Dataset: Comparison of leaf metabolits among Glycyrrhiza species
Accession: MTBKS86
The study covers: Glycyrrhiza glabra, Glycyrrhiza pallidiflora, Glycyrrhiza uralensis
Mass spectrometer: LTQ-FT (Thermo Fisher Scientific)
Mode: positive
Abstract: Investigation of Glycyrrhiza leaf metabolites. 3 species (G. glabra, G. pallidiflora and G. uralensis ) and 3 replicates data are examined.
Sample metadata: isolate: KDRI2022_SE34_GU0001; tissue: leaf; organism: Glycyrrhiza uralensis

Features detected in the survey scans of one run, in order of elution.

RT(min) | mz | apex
6.92 | 611.287 | 1.7e4
6.95 | 745.202 | 1.9e4
6.95 | 379.039 | 1.7e4
6.99 | 335.095 | 1.7e4
7.02 | 247.043 | 6.9e4
7.02 | 242.088 | 5.2e4
7.05 | 662.185 | 9.2e4
7.05 | 607.209 | 8.3e4
7.05 | 629.191 | 7.4e4
7.05 | 321.116 | 5.5e4
7.05 | 645.188 | 4.7e4
7.05 | 683.144 | 3.8e4
7.05 | 667.140 | 3.6e4
7.05 | 989.261 | 2.6e4
7.05 | 984.305 | 2.3e4
7.05 | 331.099 | 2.2e4
7.05 | 331.108 | 2.2e4
7.05 | 344.154 | 1.9e4
7.08 | 316.160 | 6.1e4
7.08 | 430.120 | 5.1e4
7.08 | 435.075 | 4.7e4
7.08 | 627.176 | 4.6e4
7.08 | 361.074 | 4.3e4
7.08 | 332.127 | 3.8e4
7.08 | 340.116 | 3.2e4
7.08 | 300.129 | 3.1e4
7.08 | 356.110 | 2.5e4
7.08 | 344.147 | 2.4e4
7.08 | 286.150 | 2.3e4
7.08 | 299.134 | 2.1e4
7.11 | 349.111 | 5.0e4
7.11 | 259.079 | 2.6e4
7.11 | 256.138 | 2.0e4
7.11 | 254.124 | 1.9e4
7.11 | 319.100 | 1.8e4
7.14 | 782.257 | 4.2e4
7.14 | 309.998 | 3.3e4
7.14 | 787.212 | 2.4e4
7.20 | 235.180 | 7.2e4
7.20 | 235.177 | 3.6e4
7.22 | 261.095 | 4.1e4
7.22 | 376.029 | 3.4e4
7.27 | 235.181 | 6.6e4
7.27 | 380.032 | 4.1e4
7.27 | 235.177 | 3.2e4
7.27 | 249.206 | 1.8e4
7.29 | 377.042 | 2.8e4
7.39 | 380.032 | 4.3e4
7.39 | 379.039 | 2.3e4
7.41 | 309.998 | 3.6e4
7.41 | 378.026 | 2.7e4
7.44 | 377.042 | 2.5e4
7.56 | 821.908 | 1.5e4
7.60 | 609.272 | 2.7e4
7.60 | 249.206 | 1.6e4
7.63 | 235.181 | 7.9e4
7.70 | 380.032 | 3.5e4
7.72 | 235.181 | 6.2e4
7.80 | 205.082 | 3.0e4
7.82 | 271.188 | 1.7e4
7.87 | 205.082 | 2.3e4
7.92 | 308.001 | 4.3e4
7.92 | 380.032 | 3.6e4
7.92 | 469.354 | 1.5e4
8.09 | 377.042 | 2.1e4
8.09 | 379.039 | 1.7e4
8.16 | 235.181 | 5.2e4
8.23 | 309.998 | 3.3e4
8.26 | 380.032 | 3.3e4
8.38 | 662.214 | 1.5e4
8.40 | 235.181 | 5.1e4
8.48 | 271.188 | 1.6e4
8.53 | 235.181 | 6.1e4
8.62 | 380.032 | 3.0e4
8.72 | 235.181 | 4.7e4
8.80 | 377.042 | 2.0e4
8.82 | 380.032 | 3.3e4
8.95 | 309.998 | 2.8e4
8.95 | 377.042 | 2.1e4
9.24 | 380.032 | 2.7e4
9.24 | 271.188 | 1.7e4
9.27 | 235.181 | 4.8e4
9.37 | 377.042 | 1.7e4
9.42 | 309.998 | 3.0e4
9.45 | 271.188 | 1.5e4
9.62 | 356.119 | 4.0e4
9.62 | 361.074 | 3.5e4
9.62 | 629.190 | 2.5e4
9.62 | 624.235 | 2.4e4
9.68 | 321.116 | 4.2e4
9.68 | 316.160 | 3.6e4
9.71 | 261.095 | 2.8e4
9.71 | 407.043 | 2.5e4
9.73 | 453.122 | 3.7e4
9.73 | 661.114 | 3.3e4
9.73 | 256.139 | 3.2e4
9.73 | 615.036 | 1.9e4
9.73 | 314.145 | 1.7e4
9.75 | 261.095 | 5.3e4
9.75 | 308.001 | 3.7e4
